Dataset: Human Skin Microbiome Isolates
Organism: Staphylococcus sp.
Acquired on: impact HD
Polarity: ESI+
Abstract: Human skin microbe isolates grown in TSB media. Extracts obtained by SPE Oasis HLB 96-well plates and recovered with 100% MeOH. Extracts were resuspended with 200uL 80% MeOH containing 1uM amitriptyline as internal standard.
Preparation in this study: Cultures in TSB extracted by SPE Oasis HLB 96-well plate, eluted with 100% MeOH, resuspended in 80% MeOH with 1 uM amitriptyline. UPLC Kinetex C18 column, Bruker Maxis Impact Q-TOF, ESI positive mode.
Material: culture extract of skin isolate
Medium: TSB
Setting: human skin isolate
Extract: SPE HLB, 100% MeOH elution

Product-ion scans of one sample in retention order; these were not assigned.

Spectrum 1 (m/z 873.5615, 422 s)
# faint [≤ 8 %]
194.987 631.332 739.465 646.358 646.462 645.349 509.463 740.452 789.469 399.291 825.569 632.326
# intense [> 33 %]
873.560

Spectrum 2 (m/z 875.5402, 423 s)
# faint [≤ 8 %]
789.468 803.482 631.327 449.260 790.469 645.375 194.989 804.492
# moderate [8–33 %]
873.560
# intense [> 33 %]
875.541

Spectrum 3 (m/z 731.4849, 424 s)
# faint [≤ 8 %]
538.492 687.450 195.988 559.460 109.072 277.260 539.494 686.446 729.525
# moderate [8–33 %]
537.485 731.489
# intense [> 33 %]
194.984

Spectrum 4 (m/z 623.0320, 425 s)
# faint [≤ 8 %]
457.977 289.931
# moderate [8–33 %]
558.017 475.989 393.964 455.983 413.971 415.966 331.944 541.006 351.951
# intense [> 33 %]
540.004 623.032 477.986

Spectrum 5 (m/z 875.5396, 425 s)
# faint [≤ 8 %]
873.560 789.469 803.481 739.460 790.468 576.316 662.405
# intense [> 33 %]
875.541

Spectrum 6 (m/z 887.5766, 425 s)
# faint [≤ 8 %]
645.342 194.985 646.354 523.466 717.476 739.455 299.247 300.248 524.472 370.263
# intense [> 33 %]
887.575

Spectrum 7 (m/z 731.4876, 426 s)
# faint [≤ 8 %]
538.492 195.988 559.468 560.476 686.449 196.989 535.466
# moderate [8–33 %]
537.489 731.490 687.443
# intense [> 33 %]
194.984

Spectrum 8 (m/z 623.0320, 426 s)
# faint [≤ 8 %]
457.979
# moderate [8–33 %]
393.964 475.989 455.984 415.968 413.971 351.952 331.943 541.007 289.933
# intense [> 33 %]
540.004 623.033 477.986 558.015

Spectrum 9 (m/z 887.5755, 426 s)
# faint [≤ 8 %]
645.345 194.984 646.348 299.246 717.473 523.474
# intense [> 33 %]
887.575

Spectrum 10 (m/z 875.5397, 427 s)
# faint [≤ 8 %]
873.565 789.471 194.984 803.482 739.471 790.469 662.407 791.473 740.457 752.601 186.131
# intense [> 33 %]
875.540

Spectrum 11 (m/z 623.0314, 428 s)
# faint [≤ 8 %]
289.931 457.979
# moderate [8–33 %]
558.015 393.964 475.990 455.984 415.966 413.971 331.945 541.006 351.951
# intense [> 33 %]
623.032 540.004 477.986

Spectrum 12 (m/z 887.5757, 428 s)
# faint [≤ 8 %]
645.348 194.985 646.354 299.249 717.464 300.251 524.473
# intense [> 33 %]
887.576

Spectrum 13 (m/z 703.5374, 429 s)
# moderate [8–33 %]
145.026 370.256 387.267 509.453 127.013 299.250 225.204 84.997 109.001 137.109 495.263 663.447
# intense [> 33 %]
194.984 369.254

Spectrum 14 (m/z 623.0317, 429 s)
# faint [≤ 8 %]
457.980 289.933
# moderate [8–33 %]
558.015 393.964 475.990 455.983 413.970 415.966 331.945 541.008 351.951
# intense [> 33 %]
623.031 540.004 477.986

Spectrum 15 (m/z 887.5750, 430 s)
# faint [≤ 8 %]
645.347 194.985 717.473 646.352 718.469 523.466 299.246 739.447
# intense [> 33 %]
887.576

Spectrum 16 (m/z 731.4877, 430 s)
# faint [≤ 8 %]
538.493 195.985 559.464 176.972 686.451 95.055 539.486 688.447 560.476
# moderate [8–33 %]
537.483 731.484 687.442
# intense [> 33 %]
194.984

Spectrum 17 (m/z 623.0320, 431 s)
# faint [≤ 8 %]
351.952 457.978 289.932
# moderate [8–33 %]
558.015 393.964 475.989 455.983 413.972 415.967 331.944 541.006
# intense [> 33 %]
623.032 540.004 477.986

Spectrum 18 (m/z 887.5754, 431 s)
# faint [≤ 8 %]
645.348 194.984 717.464 646.347 803.476 718.471 198.954 299.245
# intense [> 33 %]
887.574

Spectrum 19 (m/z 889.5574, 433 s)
# faint [≤ 8 %]
645.346 803.480
# intense [> 33 %]
889.556 887.576

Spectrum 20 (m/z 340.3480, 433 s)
# faint [≤ 8 %]
97.072 257.253 149.109 111.055 158.128 102.061 121.078 338.160 135.088 107.058
# moderate [8–33 %]
256.248
# intense [> 33 %]
340.347

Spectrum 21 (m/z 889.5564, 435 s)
# faint [≤ 8 %]
803.476 194.984 817.493 804.484 718.466 645.349 725.436 198.958
# moderate [8–33 %]
887.574
# intense [> 33 %]
889.557

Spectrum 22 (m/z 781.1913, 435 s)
# faint [≤ 8 %]
299.053 361.019 223.045 359.021 300.049 284.996 301.046 371.090 358.057 429.081
# moderate [8–33 %]
355.060 356.062 357.062
# intense [> 33 %]
781.191

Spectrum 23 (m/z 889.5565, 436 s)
# faint [≤ 8 %]
194.985 803.469 817.496 725.444 887.468 804.498 676.423 342.762
# moderate [8–33 %]
887.574
# intense [> 33 %]
889.556

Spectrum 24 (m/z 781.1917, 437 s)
# faint [≤ 8 %]
301.048 223.047 284.997 371.093 360.022 373.092
# moderate [8–33 %]
357.059 355.062 356.063 299.051 359.020 300.053 361.016
# intense [> 33 %]
781.190

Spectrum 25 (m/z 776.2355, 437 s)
# moderate [8–33 %]
371.093 223.048 357.060 429.083 284.997 225.027 430.084 300.054 360.019 372.094
# intense [> 33 %]
355.061 299.050 359.020 356.061

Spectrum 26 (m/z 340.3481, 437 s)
# faint [≤ 8 %]
338.275 83.053 128.082 116.081 69.035 130.096 102.064 123.090 284.280
# moderate [8–33 %]
256.250
# intense [> 33 %]
340.348

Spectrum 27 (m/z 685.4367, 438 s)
# faint [≤ 8 %]
510.455
# intense [> 33 %]
685.438

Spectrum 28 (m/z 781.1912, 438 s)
# faint [≤ 8 %]
284.997 360.021 358.060 431.079 373.088 301.044
# moderate [8–33 %]
355.062 357.059 356.060 359.021 361.016 299.053 223.051
# intense [> 33 %]
781.191

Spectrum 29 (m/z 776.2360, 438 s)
# moderate [8–33 %]
284.996 356.062 223.046 371.092 429.086 225.027 357.060 300.051 297.070 430.084 341.009
# intense [> 33 %]
355.060 359.021 299.052

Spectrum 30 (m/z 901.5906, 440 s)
# faint [≤ 8 %]
645.351 194.985 659.366 739.452 731.470 537.488 632.334 732.496 198.956 817.492 660.352
# intense [> 33 %]
901.591

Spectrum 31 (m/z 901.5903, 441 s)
# faint [≤ 8 %]
194.984 645.345 731.487 739.454 660.358 538.496 732.495 646.363 537.488 659.347 753.479
# intense [> 33 %]
901.587

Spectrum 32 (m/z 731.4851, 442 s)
# faint [≤ 8 %]
538.487 686.438 559.472 137.110 688.449 195.985 111.086 560.466 539.491
# moderate [8–33 %]
687.442 537.487 731.480
# intense [> 33 %]
194.984

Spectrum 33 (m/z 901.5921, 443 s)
# faint [≤ 8 %]
194.985 645.346 659.366 731.493 539.492 739.455 646.345 817.505 314.264 660.370 225.204 313.263
# intense [> 33 %]
901.591

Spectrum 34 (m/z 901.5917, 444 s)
# faint [≤ 8 %]
194.984 645.354 731.485 739.444 817.497 537.494 659.352 732.487 646.352 538.493 631.331 733.483 753.471
# intense [> 33 %]
901.591

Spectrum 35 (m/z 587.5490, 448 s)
# faint [≤ 8 %]
586.045 585.443 283.248 585.509 190.884 437.180 311.133
# moderate [8–33 %]
558.010
# intense [> 33 %]
587.547

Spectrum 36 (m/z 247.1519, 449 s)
# faint [≤ 8 %]
125.064 83.029 120.053 189.095
# moderate [8–33 %]
148.063 165.091 107.032
# intense [> 33 %]
124.061

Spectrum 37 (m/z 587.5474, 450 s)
# faint [≤ 8 %]
586.040 585.448 585.411 437.186 237.092 80.916
# moderate [8–33 %]
558.013
# intense [> 33 %]
587.548

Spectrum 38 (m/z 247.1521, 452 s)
# faint [≤ 8 %]
125.063 65.999 83.027 189.092
# moderate [8–33 %]
148.064 165.092 107.034
# intense [> 33 %]
124.061

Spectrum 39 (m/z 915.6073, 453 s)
# faint [≤ 8 %]
645.351 673.382 753.468 646.352 198.959 299.253
# intense [> 33 %]
915.606

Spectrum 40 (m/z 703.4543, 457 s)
# faint [≤ 8 %]
184.870 701.426 495.265 359.016 701.511 216.905
# moderate [8–33 %]
509.451 355.063 700.422 671.383 510.463
# intense [> 33 %]
194.984 703.455

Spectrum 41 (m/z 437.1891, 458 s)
# faint [≤ 8 %]
303.108 132.961 435.151 211.084 435.222 363.162
# moderate [8–33 %]
184.874
# intense [> 33 %]
437.188

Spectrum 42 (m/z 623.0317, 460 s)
# faint [≤ 8 %]
351.952 289.932 287.935
# moderate [8–33 %]
558.017 475.989 393.964 455.983 415.966 413.972 331.944 541.006
# intense [> 33 %]
540.004 623.032 477.985

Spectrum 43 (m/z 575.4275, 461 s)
# faint [≤ 8 %]
463.303 465.320 572.033 464.302 196.979 573.301
# intense [> 33 %]
575.429

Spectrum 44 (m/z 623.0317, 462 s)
# faint [≤ 8 %]
457.979 289.931
# moderate [8–33 %]
558.014 393.964 455.982 475.989 415.966 413.971 331.946 541.007 351.951
# intense [> 33 %]
540.003 623.032 477.985

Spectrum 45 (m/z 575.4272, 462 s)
# faint [≤ 8 %]
463.301 464.301 573.487 437.193 465.302
# intense [> 33 %]
575.428

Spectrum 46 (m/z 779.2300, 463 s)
# faint [≤ 8 %]
299.051 371.090 284.807
# moderate [8–33 %]
355.058
# intense [> 33 %]
779.230

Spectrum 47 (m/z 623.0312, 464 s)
# faint [≤ 8 %]
289.931 457.983
# moderate [8–33 %]
393.963 475.990 455.982 413.971 415.966 541.004 331.944 351.949
# intense [> 33 %]
540.003 623.031 477.985 558.015

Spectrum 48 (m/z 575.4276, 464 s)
# faint [≤ 8 %]
573.494 573.410 463.295 464.301 465.316 572.507
# intense [> 33 %]
575.425

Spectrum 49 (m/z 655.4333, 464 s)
# faint [≤ 8 %]
462.299 311.282 446.263 653.284 283.251 463.280 479.307 478.306 653.344
# moderate [8–33 %]
461.293 445.269
# intense [> 33 %]
655.434 460.292

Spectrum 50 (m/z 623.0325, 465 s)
# faint [≤ 8 %]
457.979
# moderate [8–33 %]
558.015 393.963 475.991 455.982 413.971 415.965 331.943 541.007 351.950 289.930
# intense [> 33 %]
540.004 623.032 477.985

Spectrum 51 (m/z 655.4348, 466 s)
# faint [≤ 8 %]
283.252 311.284 196.976 653.278 228.129 478.304 255.122 119.059 417.239
# moderate [8–33 %]
461.293 445.263 446.269
# intense [> 33 %]
655.434 460.291

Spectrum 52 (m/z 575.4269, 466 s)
# faint [≤ 8 %]
572.512 464.310 573.479 572.029 437.186 351.170
# moderate [8–33 %]
463.300
# intense [> 33 %]
575.425

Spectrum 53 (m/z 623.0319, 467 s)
# faint [≤ 8 %]
457.980 351.951 353.946
# moderate [8–33 %]
558.014 393.964 475.992 455.983 413.970 331.944 541.006 415.966
# intense [> 33 %]
623.032 540.005 477.986

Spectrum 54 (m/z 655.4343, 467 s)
# faint [≤ 8 %]
283.249 311.282 417.233 462.300 537.487 478.300 297.270 443.289 486.963
# moderate [8–33 %]
445.267 446.273
# intense [> 33 %]
655.433 460.289 461.298

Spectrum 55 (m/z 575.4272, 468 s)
# faint [≤ 8 %]
573.440
# moderate [8–33 %]
573.483 572.506 463.305
# intense [> 33 %]
575.429

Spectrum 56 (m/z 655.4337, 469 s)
# faint [≤ 8 %]
283.252 237.097 297.268 311.286 255.121 181.062 462.293 559.462
# moderate [8–33 %]
445.270 461.294 446.269
# intense [> 33 %]
460.289 655.433

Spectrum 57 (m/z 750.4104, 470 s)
# faint [≤ 8 %]
198.957 713.380 216.971
# moderate [8–33 %]
712.384
# intense [> 33 %]
709.383 711.382 710.386

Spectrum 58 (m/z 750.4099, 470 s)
# faint [≤ 8 %]
713.384 693.342 750.419
# moderate [8–33 %]
712.386 198.955
# intense [> 33 %]
709.382 711.381 710.386

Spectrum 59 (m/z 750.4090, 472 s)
# faint [≤ 8 %]
198.956 713.383 695.344 747.572 693.363
# moderate [8–33 %]
712.384
# intense [> 33 %]
709.383 711.381 710.387

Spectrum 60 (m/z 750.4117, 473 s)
# faint [≤ 8 %]
198.955 713.380 693.347
# moderate [8–33 %]
712.385
# intense [> 33 %]
709.383 710.386 711.380

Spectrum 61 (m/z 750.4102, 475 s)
# faint [≤ 8 %]
198.956 713.385 693.355 694.353 747.518
# moderate [8–33 %]
712.385
# intense [> 33 %]
709.383 711.380 710.386

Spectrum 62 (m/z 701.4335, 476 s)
# faint [≤ 8 %]
359.021 223.047 299.047 284.995 509.451 701.425 228.131 429.085 356.064
# moderate [8–33 %]
194.985 647.379 355.061
# intense [> 33 %]
645.370 646.372

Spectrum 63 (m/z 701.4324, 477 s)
# faint [≤ 8 %]
226.937 509.449 359.019 299.048 284.994 228.132 341.008 531.436 158.943
# moderate [8–33 %]
194.983 355.060 647.371
# intense [> 33 %]
645.371 646.371

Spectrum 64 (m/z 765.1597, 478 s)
# faint [≤ 8 %]
283.250 227.025 374.080 226.934 299.052
# moderate [8–33 %]
355.060 357.061 223.045 300.049 225.047 368.346 311.290 356.066
# intense [> 33 %]
765.158

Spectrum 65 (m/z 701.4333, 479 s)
# faint [≤ 8 %]
355.059 509.456 299.054 228.134 701.428 223.049 359.017 356.065 686.396 699.571
# moderate [8–33 %]
194.985 647.376
# intense [> 33 %]
645.369 646.371

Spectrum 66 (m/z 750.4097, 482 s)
# faint [≤ 8 %]
748.576 312.287 198.955 284.253 750.401 693.351 713.388
# moderate [8–33 %]
712.385 311.285 283.250
# intense [> 33 %]
709.382 711.382 710.386

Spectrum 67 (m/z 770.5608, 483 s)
# faint [≤ 8 %]
437.178 408.339 107.939 380.308 313.289
# moderate [8–33 %]
368.346 284.256 312.289 341.319 646.578
# intense [> 33 %]
283.251 311.285 770.558 340.314

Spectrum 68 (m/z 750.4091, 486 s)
# faint [≤ 8 %]
748.576 693.353 97.072 747.525 216.905
# moderate [8–33 %]
311.285 712.385 198.957 284.254 312.285
# intense [> 33 %]
709.382 710.386 711.382 283.253

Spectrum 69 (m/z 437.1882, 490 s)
# faint [≤ 8 %]
184.871 367.175 137.034 123.017
# moderate [8–33 %]
435.216
# intense [> 33 %]
437.187

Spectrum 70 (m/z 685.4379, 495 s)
# faint [≤ 8 %]
683.394
# intense [> 33 %]
685.438

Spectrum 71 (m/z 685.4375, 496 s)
# intense [> 33 %]
685.437

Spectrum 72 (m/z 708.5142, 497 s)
# faint [≤ 8 %]
553.334 497.274 440.204
# moderate [8–33 %]
496.268 439.202 665.457 609.402
# intense [> 33 %]
495.262 551.327 607.393 663.456 664.457 552.331 608.393

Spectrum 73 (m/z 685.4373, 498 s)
# intense [> 33 %]
685.437

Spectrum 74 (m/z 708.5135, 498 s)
# faint [≤ 8 %]
553.335 497.272 440.202
# moderate [8–33 %]
664.461 496.268 439.199 609.397 665.456
# intense [> 33 %]
607.391 551.327 495.263 663.457 608.393 552.330

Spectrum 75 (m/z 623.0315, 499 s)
# faint [≤ 8 %]
351.951 331.943 289.931 457.974
# moderate [8–33 %]
558.015 393.964 475.988 455.983 413.970 415.966 541.007
# intense [> 33 %]
623.031 540.003 477.986

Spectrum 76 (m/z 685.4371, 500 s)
# intense [> 33 %]
685.437

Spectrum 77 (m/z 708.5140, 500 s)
# faint [≤ 8 %]
665.461 609.395 440.200 553.337 383.138
# moderate [8–33 %]
439.197
# intense [> 33 %]
551.327 607.391 495.262 663.454 608.396 664.455 552.331 496.267

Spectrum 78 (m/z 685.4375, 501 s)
# intense [> 33 %]
685.437

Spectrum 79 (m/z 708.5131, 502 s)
# faint [≤ 8 %]
665.461 497.266 440.201
# moderate [8–33 %]
496.267 664.459 439.199 609.399 553.332
# intense [> 33 %]
607.390 551.328 495.262 663.454 552.331 608.395

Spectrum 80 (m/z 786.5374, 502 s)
# faint [≤ 8 %]
122.070 665.464 439.200
# moderate [8–33 %]
495.260 663.455 608.399 552.332 496.263 125.061 664.458 105.042
# intense [> 33 %]
124.061 551.328 607.392

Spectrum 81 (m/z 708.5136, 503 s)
# faint [≤ 8 %]
497.272 440.199
# moderate [8–33 %]
439.199 609.396 553.334 665.460
# intense [> 33 %]
551.327 495.263 607.392 663.456 608.396 552.331 496.267 664.459

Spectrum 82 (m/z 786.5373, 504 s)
# faint [≤ 8 %]
125.062 122.071 105.042 496.271 123.069 553.337
# moderate [8–33 %]
607.394 551.327 495.261 663.453 664.461 608.394 552.330
# intense [> 33 %]
124.061

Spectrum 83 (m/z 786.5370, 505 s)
# faint [≤ 8 %]
122.070 105.042 609.396 665.460
# moderate [8–33 %]
607.389 551.328 495.264 663.455 552.333 608.394 664.456 125.063 496.267
# intense [> 33 %]
124.061

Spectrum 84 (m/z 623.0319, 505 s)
# faint [≤ 8 %]
457.980 289.933
# moderate [8–33 %]
558.015 475.990 393.965 455.982 331.946 415.964 351.949 413.970 541.009
# intense [> 33 %]
623.031 540.004 477.985

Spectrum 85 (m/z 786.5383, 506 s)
# faint [≤ 8 %]
122.071 439.202 105.043 609.398
# moderate [8–33 %]
551.326 607.390 495.263 663.453 125.062 608.391 552.329 664.458 496.266
# intense [> 33 %]
124.061

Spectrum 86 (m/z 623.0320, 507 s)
# faint [≤ 8 %]
559.017
# moderate [8–33 %]
558.015 475.989 393.964 455.983 331.943 413.969 415.965 351.950 541.008 289.933
# intense [> 33 %]
540.003 623.031 477.986

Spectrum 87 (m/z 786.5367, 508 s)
# faint [≤ 8 %]
122.071 665.461 123.066 105.042
# moderate [8–33 %]
607.391 663.455 495.264 608.395 125.062 664.458 552.332 496.267
# intense [> 33 %]
124.061 551.326

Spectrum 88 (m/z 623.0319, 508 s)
# faint [≤ 8 %]
289.934 351.949 353.949
# moderate [8–33 %]
558.015 475.990 393.963 455.982 415.968 331.945 541.007 413.971
# intense [> 33 %]
623.031 540.004 477.984

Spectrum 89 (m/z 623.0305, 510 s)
# faint [≤ 8 %]
457.978 269.924
# moderate [8–33 %]
558.016 393.964 475.990 455.983 413.971 415.966 541.006 331.945 351.954
# intense [> 33 %]
540.005 623.033 477.986

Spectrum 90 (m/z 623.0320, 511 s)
# faint [≤ 8 %]
351.951 311.935 333.940
# moderate [8–33 %]
393.962 475.990 415.967 455.983 331.945 541.006 413.970
# intense [> 33 %]
623.033 540.004 477.986 558.015

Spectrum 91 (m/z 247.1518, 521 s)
# faint [≤ 8 %]
107.032 165.091 149.068 83.031
# moderate [8–33 %]
148.064 125.065
# intense [> 33 %]
124.061
